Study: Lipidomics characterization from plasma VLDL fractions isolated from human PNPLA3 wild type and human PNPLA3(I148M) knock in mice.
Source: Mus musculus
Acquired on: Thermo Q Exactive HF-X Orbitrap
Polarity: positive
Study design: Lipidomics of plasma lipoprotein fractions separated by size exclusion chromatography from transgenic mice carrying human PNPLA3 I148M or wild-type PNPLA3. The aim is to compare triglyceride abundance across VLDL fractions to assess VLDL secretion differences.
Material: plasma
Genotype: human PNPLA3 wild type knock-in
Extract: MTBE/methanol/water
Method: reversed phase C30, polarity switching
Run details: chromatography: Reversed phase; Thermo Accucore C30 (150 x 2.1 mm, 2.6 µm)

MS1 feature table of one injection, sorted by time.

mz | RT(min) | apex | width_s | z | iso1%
249.170 | 1.21 | 1.3e5 | 14 | - | -
418.280 | 1.21 | 1.3e5 | 8 | - | -
283.189 | 1.21 | 1.2e5 | 24 | - | -
362.217 | 1.21 | 1.2e5 | 10 | - | -
352.233 | 1.21 | 1.1e5 | 11 | - | -
206.190 | 1.21 | 1.1e5 | 8 | - | -
363.285 | 1.21 | 1.1e5 | 9 | - | -
246.170 | 1.21 | 1.1e5 | 17 | - | -
213.076 | 1.21 | 1.0e5 | 8 | - | -
262.180 | 1.21 | 1.0e5 | 18 | - | -
335.219 | 1.21 | 9.9e4 | 24 | - | -
258.186 | 1.21 | 9.7e4 | 9 | - | -
202.217 | 1.21 | 9.6e4 | 11 | - | -
221.175 | 1.23 | 2.0e5 | 9 | - | -
228.232 | 1.23 | 1.7e5 | 12 | - | -
343.021 | 1.23 | 1.7e5 | 9 | - | -
260.186 | 1.23 | 1.5e5 | 13 | - | -
278.154 | 1.23 | 1.5e5 | 8 | - | -
302.233 | 1.23 | 1.3e5 | 20 | - | -
304.212 | 1.23 | 1.1e5 | 11 | - | -
232.191 | 1.23 | 1.1e5 | 14 | - | -
220.206 | 1.23 | 1.1e5 | 9 | - | -
286.179 | 1.23 | 1.1e5 | 5 | - | -
256.046 | 1.24 | 3.0e5 | 9 | - | -
235.190 | 1.24 | 2.5e5 | 10 | - | -
272.222 | 1.24 | 1.9e5 | 15 | - | -
286.238 | 1.24 | 1.7e5 | 12 | - | -
223.169 | 1.24 | 1.7e5 | 17 | - | -
253.179 | 1.24 | 1.2e5 | 17 | - | -
309.204 | 1.24 | 1.2e5 | 22 | - | -
241.180 | 1.25 | 1.4e5 | 12 | - | -
263.162 | 1.25 | 1.1e5 | 12 | - | -
277.178 | 1.25 | 1.0e5 | 20 | - | -
244.227 | 1.27 | 2.3e5 | 17 | - | -
270.206 | 1.27 | 1.1e5 | 12 | - | -
320.207 | 1.27 | 1.1e5 | 12 | - | -
566.910 | 1.27 | 1.1e5 | 7 | - | -
271.227 | 1.28 | 1.5e5 | 12 | - | -
361.950 | 1.28 | 1.1e5 | 8 | - | -
418.244 | 1.30 | 3.7e5 | 10 | - | -
340.212 | 1.31 | 2.0e5 | 13 | - | -
255.195 | 1.31 | 1.6e5 | 13 | - | -
277.143 | 1.33 | 4.0e5 | 13 | 1 | 18
393.286 | 1.33 | 3.5e5 | 10 | 1 | 22
295.153 | 1.33 | 3.0e5 | 11 | 1 | 19
376.259 | 1.33 | 2.7e5 | 9 | 1 | 22
312.180 | 1.33 | 1.7e5 | 12 | - | -
310.235 | 1.33 | 1.7e5 | 11 | - | -
294.227 | 1.34 | 3.9e5 | 15 | - | -
313.198 | 1.34 | 2.9e5 | 13 | - | -
277.201 | 1.34 | 2.0e5 | 9 | - | -
310.164 | 1.34 | 1.8e5 | 12 | - | -
306.290 | 1.34 | 1.6e5 | 12 | - | -
338.196 | 1.34 | 1.4e5 | 12 | - | -
436.317 | 1.34 | 1.2e5 | 9 | - | -
322.259 | 1.34 | 1.1e5 | 14 | - | -
310.259 | 1.34 | 1.1e5 | 9 | - | -
354.285 | 1.34 | 9.9e4 | 7 | - | -
343.209 | 1.36 | 2.4e5 | 11 | - | -
308.243 | 1.36 | 2.1e5 | 11 | - | -
242.211 | 1.36 | 1.5e5 | 15 | - | -
321.227 | 1.36 | 1.2e5 | 10 | - | -
375.358 | 1.36 | 1.1e5 | 8 | - | -
271.003 | 1.37 | 3.4e5 | 7 | - | -
256.169 | 1.37 | 1.5e5 | 6 | - | -
366.285 | 1.37 | 1.1e5 | 11 | - | -
294.264 | 1.39 | 1.2e5 | 7 | - | -
333.204 | 1.39 | 9.7e4 | 8 | - | -
316.227 | 1.40 | 1.6e5 | 6 | - | -
236.143 | 1.40 | 1.3e5 | 5 | - | -
403.186 | 1.40 | 1.2e5 | 7 | - | -
285.205 | 1.40 | 1.2e5 | 15 | - | -
237.185 | 1.43 | 1.9e5 | 22 | - | -
353.078 | 1.43 | 1.9e5 | 9 | - | -
260.201 | 1.46 | 2.9e5 | 6 | - | -
303.193 | 1.46 | 1.7e5 | 10 | - | -
301.285 | 1.46 | 1.6e5 | 7 | - | -
254.211 | 1.46 | 1.0e5 | 10 | - | -
387.193 | 1.46 | 9.9e4 | 9 | - | -
295.226 | 1.46 | 9.7e4 | 47 | - | -
298.237 | 1.48 | 3.2e5 | 9 | - | -
340.190 | 1.48 | 1.2e5 | 12 | - | -
343.295 | 1.48 | 1.1e5 | 7 | - | -
263.200 | 1.49 | 3.0e5 | 10 | 1 | 23
307.248 | 1.49 | 2.8e5 | 9 | - | -
324.274 | 1.49 | 2.6e5 | 8 | - | -
243.084 | 1.51 | 1.2e5 | 8 | - | -
329.230 | 1.51 | 1.1e5 | 7 | - | -
200.237 | 1.51 | 9.8e4 | 8 | - | -
250.159 | 1.52 | 3.9e5 | 6 | - | -
251.163 | 1.52 | 1.6e5 | 7 | - | -
326.269 | 1.52 | 1.3e5 | 10 | - | -
251.201 | 1.52 | 9.6e4 | 28 | - | -
281.211 | 1.54 | 1.2e5 | 13 | - | -
316.285 | 1.54 | 9.7e4 | 14 | - | -
258.185 | 1.55 | 2.3e5 | 7 | - | -
234.222 | 1.55 | 1.4e5 | 8 | - | -
291.194 | 1.55 | 1.0e5 | 31 | - | -
209.190 | 1.57 | 1.8e5 | 8 | - | -
271.169 | 1.60 | 2.6e5 | 21 | 1 | 22
250.216 | 1.60 | 1.8e5 | 8 | - | -
328.151 | 1.60 | 1.4e5 | 8 | - | -
332.279 | 1.60 | 1.1e5 | 10 | - | -
258.222 | 1.61 | 3.9e5 | 7 | 1 | 19
289.237 | 1.61 | 3.6e5 | 8 | - | -
268.191 | 1.61 | 3.4e5 | 9 | - | -
337.235 | 1.61 | 2.2e5 | 11 | - | -
239.200 | 1.63 | 1.0e5 | 19 | - | -
212.128 | 1.63 | 9.7e4 | 8 | - | -
289.216 | 1.64 | 1.4e5 | 12 | - | -
329.208 | 1.66 | 1.9e5 | 10 | - | -
287.200 | 1.66 | 1.3e5 | 21 | - | -
340.139 | 1.66 | 1.3e5 | 11 | - | -
304.190 | 1.66 | 1.3e5 | 8 | - | -
324.253 | 1.67 | 1.4e5 | 10 | - | -
307.226 | 1.69 | 1.6e5 | 12 | - | -
257.099 | 1.69 | 1.5e5 | 10 | - | -
233.110 | 1.69 | 1.4e5 | 7 | - | -
359.363 | 1.69 | 1.3e5 | 16 | - | -
288.253 | 1.71 | 4.1e5 | 32 | 1 | 20
321.241 | 1.72 | 1.3e5 | 12 | - | -
248.237 | 1.73 | 1.3e5 | 9 | - | -
416.206 | 1.73 | 1.2e5 | 9 | - | -
261.066 | 1.76 | 3.0e5 | 4 | - | -
228.008 | 1.76 | 2.3e5 | 4 | - | -
201.008 | 1.76 | 2.2e5 | 4 | - | -
256.087 | 1.76 | 1.7e5 | 4 | - | -
602.448 | 1.76 | 1.4e5 | 11 | - | -
431.218 | 1.78 | 4.6e5 | 10 | 1 | 24
260.201 | 1.78 | 1.4e5 | 9 | - | -
387.191 | 1.78 | 1.4e5 | 10 | - | -
514.395 | 1.79 | 3.8e5 | 11 | 1 | 35
381.110 | 1.79 | 3.5e5 | 11 | 1 | 28
558.422 | 1.79 | 2.8e5 | 11 | 1 | 34
417.405 | 1.79 | 2.0e5 | 12 | 1 | 33
402.227 | 1.79 | 1.1e5 | 9 | - | -
258.149 | 1.79 | 1.1e5 | 8 | - | -
265.216 | 1.84 | 1.1e5 | 12 | - | -
331.225 | 1.85 | 1.7e5 | 11 | - | -
311.209 | 1.87 | 2.8e5 | 9 | - | -
326.269 | 1.87 | 2.4e5 | 12 | 1 | 24
338.290 | 1.87 | 2.3e5 | 10 | 1 | 22
354.300 | 1.87 | 1.5e5 | 12 | - | -
273.221 | 1.87 | 1.2e5 | 11 | - | -
211.110 | 1.88 | 3.4e5 | 9 | - | -
355.235 | 1.88 | 3.4e5 | 9 | - | -
309.242 | 1.88 | 3.1e5 | 11 | - | -
330.180 | 1.88 | 2.0e5 | 10 | - | -
313.143 | 1.88 | 1.8e5 | 9 | - | -
365.290 | 1.88 | 1.2e5 | 10 | - | -
271.115 | 1.88 | 1.0e5 | 8 | - | -
289.154 | 1.90 | 2.0e5 | 9 | - | -
321.263 | 1.90 | 1.7e5 | 11 | - | -
269.247 | 1.91 | 1.1e5 | 20 | - | -
294.264 | 1.91 | 1.1e5 | 9 | - | -
385.379 | 1.93 | 1.0e5 | 19 | - | -
378.321 | 1.96 | 4.2e5 | 10 | 1 | 22
399.251 | 1.96 | 3.8e5 | 11 | 1 | 29
383.204 | 1.97 | 2.6e5 | 10 | - | -
302.305 | 1.97 | 2.4e5 | 51 | 1 | 26
316.321 | 1.97 | 1.6e5 | 22 | - | -
443.421 | 1.97 | 1.3e5 | 15 | - | -
361.222 | 1.97 | 1.1e5 | 9 | - | -
338.232 | 1.97 | 1.1e5 | 9 | - | -
317.115 | 1.99 | 1.4e5 | 8 | - | -
209.081 | 2.00 | 2.7e5 | 9 | - | -
664.463 | 2.00 | 1.3e5 | 13 | - | -
708.490 | 2.00 | 9.6e4 | 11 | - | -
342.167 | 2.02 | 3.1e5 | 8 | - | -
205.086 | 2.02 | 2.9e5 | 9 | - | -
300.290 | 2.02 | 1.4e5 | 12 | - | -
367.222 | 2.02 | 1.0e5 | 9 | - | -
265.143 | 2.03 | 2.4e5 | 10 | - | -
620.437 | 2.05 | 2.0e5 | 12 | 1 | 45
576.411 | 2.06 | 2.6e5 | 10 | 1 | 34
298.274 | 2.06 | 1.4e5 | 44 | - | -
532.385 | 2.09 | 2.7e5 | 11 | 1 | 28
246.222 | 2.09 | 1.7e5 | 6 | - | -
308.279 | 2.09 | 1.6e5 | 25 | - | -
228.269 | 2.09 | 1.4e5 | 13 | - | -
488.358 | 2.11 | 1.9e5 | 12 | 1 | 33
273.185 | 2.11 | 1.8e5 | 9 | - | -
444.332 | 2.11 | 1.7e5 | 12 | - | -
291.253 | 2.11 | 1.3e5 | 31 | - | -
457.417 | 2.11 | 1.3e5 | 6 | - | -
484.385 | 2.12 | 1.1e5 | 12 | - | -
242.284 | 2.14 | 1.8e5 | 14 | - | -
440.358 | 2.14 | 1.3e5 | 13 | - | -
355.934 | 2.18 | 3.9e5 | 218 | - | -
400.306 | 2.18 | 1.0e5 | 11 | - | -
258.279 | 2.20 | 4.0e5 | 13 | 1 | 15
396.332 | 2.20 | 1.1e5 | 13 | - | -
501.463 | 2.24 | 4.4e5 | 13 | 1 | 31
302.248 | 2.24 | 1.3e5 | 8 | - | -
343.368 | 2.29 | 1.6e5 | 12 | - | -
264.253 | 2.29 | 9.8e4 | 11 | - | -
269.209 | 2.30 | 2.2e5 | 13 | - | -
247.227 | 2.30 | 1.1e5 | 12 | - | -
448.290 | 2.32 | 1.8e5 | 12 | - | -
420.259 | 2.33 | 1.5e5 | 11 | - | -
